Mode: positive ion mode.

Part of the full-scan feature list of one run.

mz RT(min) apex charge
331.202 17.63 4.8e1 -
487.371 17.64 1.3e2 -
506.453 17.64 1.3e2 -
443.328 17.64 1.2e2 -
477.398 17.64 1.1e2 -
512.398 17.64 9.7e1 -
652.643 17.64 9.2e1 -
488.390 17.64 8.7e1 -
595.579 17.64 8.6e1 -
547.387 17.64 7.8e1 -
675.502 17.64 7.4e1 -
653.526 17.64 6.8e1 -
675.637 17.64 6.8e1 -
959.546 17.64 5.6e1 -
541.537 17.64 4.8e1 -
787.637 17.64 3.7e1 -
899.710 17.65 3.9e1 -
489.407 17.66 7.5e1 -
756.599 17.66 7.1e1 -
706.691 17.66 6.6e1 -
625.516 17.66 6.0e1 -
772.592 17.66 5.9e1 -
689.654 17.66 4.5e1 -
789.613 17.66 4.1e1 -
674.630 17.67 1.2e2 -
459.336 17.67 1.1e2 -
478.420 17.67 1.1e2 -
486.385 17.67 7.5e1 -
570.583 17.67 5.5e1 -
698.200 17.67 4.3e1 -
577.525 17.67 1.3e2 -
509.459 17.67 1.1e2 -
654.565 17.67 1.1e2 -
641.538 17.67 1.0e2 -
635.608 17.67 9.5e1 -
423.346 17.67 7.5e1 -
505.314 17.67 6.2e1 -
507.441 17.68 1.3e2 -
523.478 17.68 1.3e2 -
557.455 17.68 1.3e2 -
733.542 17.68 1.1e2 -
678.656 17.68 1.0e2 -
540.434 17.68 8.6e1 -
651.636 17.68 6.0e1 -
716.681 17.68 5.4e1 -
846.241 17.68 4.9e1 -
466.414 17.69 1.2e2 -
491.415 17.69 1.2e2 -
537.503 17.69 1.1e2 -
672.606 17.69 1.1e2 -
397.334 17.69 8.2e1 -
669.553 17.69 8.0e1 -
395.327 17.69 7.4e1 -
768.648 17.69 7.3e1 -
436.373 17.69 5.9e1 -
432.342 17.69 4.4e1 -
555.560 17.69 4.2e1 -
412.372 17.69 4.2e1 -
660.612 17.70 1.3e2 -
501.394 17.70 9.8e1 -
409.342 17.70 8.7e1 -
431.324 17.70 7.6e1 -
500.396 17.70 5.6e1 -
381.323 17.70 5.3e1 -
433.339 17.71 1.1e2 -
407.329 17.71 1.0e2 -
568.457 17.71 8.3e1 -
582.462 17.71 6.9e1 -
684.185 17.71 6.4e1 -
405.311 17.71 6.1e1 -
685.185 17.71 5.0e1 -
612.173 17.71 3.8e1 -
611.161 17.71 3.6e1 -
551.510 17.72 1.4e2 -
546.478 17.72 1.3e2 -
702.527 17.72 1.3e2 -
633.576 17.72 1.3e2 -
473.363 17.72 1.2e2 -
544.467 17.72 1.1e2 -
597.473 17.72 9.4e1 -
609.593 17.72 9.2e1 -
516.424 17.72 8.4e1 -
502.413 17.72 7.6e1 -
663.639 17.72 6.2e1 -
761.575 17.72 6.1e1 -
677.650 17.72 5.8e1 -
898.733 17.72 5.6e1 -
381.316 17.72 4.7e1 -
787.628 17.72 4.2e1 -
750.512 17.72 3.8e1 -
493.433 17.72 1.2e2 -
503.412 17.72 1.2e2 -
623.604 17.72 9.9e1 -
733.557 17.72 9.6e1 -
611.610 17.72 9.5e1 -
447.354 17.72 9.5e1 -
649.599 17.72 9.3e1 -
511.475 17.72 8.5e1 -
322.292 17.72 8.4e1 -
616.449 17.72 8.3e1 -
394.338 17.72 7.4e1 -
714.561 17.72 7.0e1 -
577.388 17.72 6.0e1 -
673.613 17.72 5.8e1 -
833.209 17.72 4.1e1 -
650.624 17.73 1.3e2 -
507.448 17.73 1.3e2 -
657.547 17.73 1.2e2 -
477.403 17.73 1.2e2 -
527.416 17.73 1.1e2 -
429.306 17.73 9.6e1 -
407.325 17.73 9.6e1 -
610.514 17.73 8.9e1 -
462.389 17.73 8.2e1 -
435.357 17.73 7.7e1 -
687.621 17.73 7.5e1 -
663.451 17.73 7.1e1 -
354.283 17.73 5.0e1 -
543.433 17.74 1.3e2 -
629.531 17.74 1.2e2 -
518.448 17.74 1.2e2 -
664.642 17.74 1.2e2 -
513.407 17.74 1.2e2 -
461.372 17.74 1.1e2 -
690.653 17.74 1.1e2 -
453.403 17.74 1.0e2 -
449.372 17.74 1.0e2 -
692.667 17.74 1.0e2 -
408.349 17.74 8.5e1 -
395.334 17.74 7.6e1 -
497.382 17.74 6.7e1 -
660.491 17.74 6.6e1 -
790.586 17.74 6.5e1 -
769.657 17.74 5.4e1 -
980.251 17.74 4.3e1 -
430.317 17.74 3.8e1 -
591.538 17.75 1.4e2 -
599.492 17.75 1.3e2 -
568.559 17.75 1.2e2 -
452.398 17.75 1.2e2 -
492.439 17.75 1.1e2 -
443.326 17.75 1.1e2 -
467.414 17.75 1.0e2 -
495.447 17.75 1.0e2 -
515.415 17.75 1.0e2 -
616.459 17.75 8.6e1 -
391.286 17.75 8.4e1 -
431.328 17.75 8.0e1 -
782.662 17.75 6.7e1 -
291.251 17.75 5.7e1 -
352.298 17.75 5.0e1 -
406.326 17.75 3.8e1 -
607.574 17.76 1.4e2 -
616.555 17.76 1.3e2 -
561.491 17.76 1.3e2 -
479.420 17.76 1.2e2 -
512.406 17.76 1.2e2 -
587.502 17.76 1.2e2 -
419.325 17.76 1.2e2 -
714.603 17.76 1.1e2 -
644.593 17.76 1.1e2 1
525.503 17.76 9.8e1 -
423.350 17.76 7.9e1 -
704.663 17.76 7.6e1 -
439.387 17.76 7.5e1 -
719.538 17.76 7.4e1 -
393.314 17.76 7.1e1 -
422.358 17.76 7.1e1 -
229.138 17.76 5.5e1 -
903.702 17.76 4.7e1 -
451.386 17.77 1.4e2 -
549.491 17.77 1.4e2 -
670.573 17.77 1.3e2 -
441.359 17.77 1.3e2 -
519.447 17.77 1.3e2 -
499.390 17.77 1.2e2 -
504.433 17.77 1.2e2 -
539.517 17.77 1.1e2 -
464.405 17.77 1.1e2 -
554.550 17.77 1.1e2 -
447.347 17.77 1.1e2 -
575.516 17.77 1.0e2 -
649.613 17.77 9.6e1 -
409.348 17.77 9.4e1 -
737.571 17.77 9.4e1 -
437.369 17.77 9.4e1 -
476.402 17.77 8.4e1 -
446.335 17.77 7.2e1 -
661.627 17.77 7.1e1 -
715.562 17.77 6.1e1 -
611.169 17.77 5.6e1 -
908.229 17.77 4.8e1 -
907.237 17.77 4.5e1 -
602.542 17.78 1.4e2 -
475.388 17.78 1.3e2 -
540.531 17.78 1.2e2 -
463.385 17.78 1.2e2 -
533.460 17.78 1.2e2 -
643.543 17.78 1.1e2 -
559.473 17.78 1.1e2 -
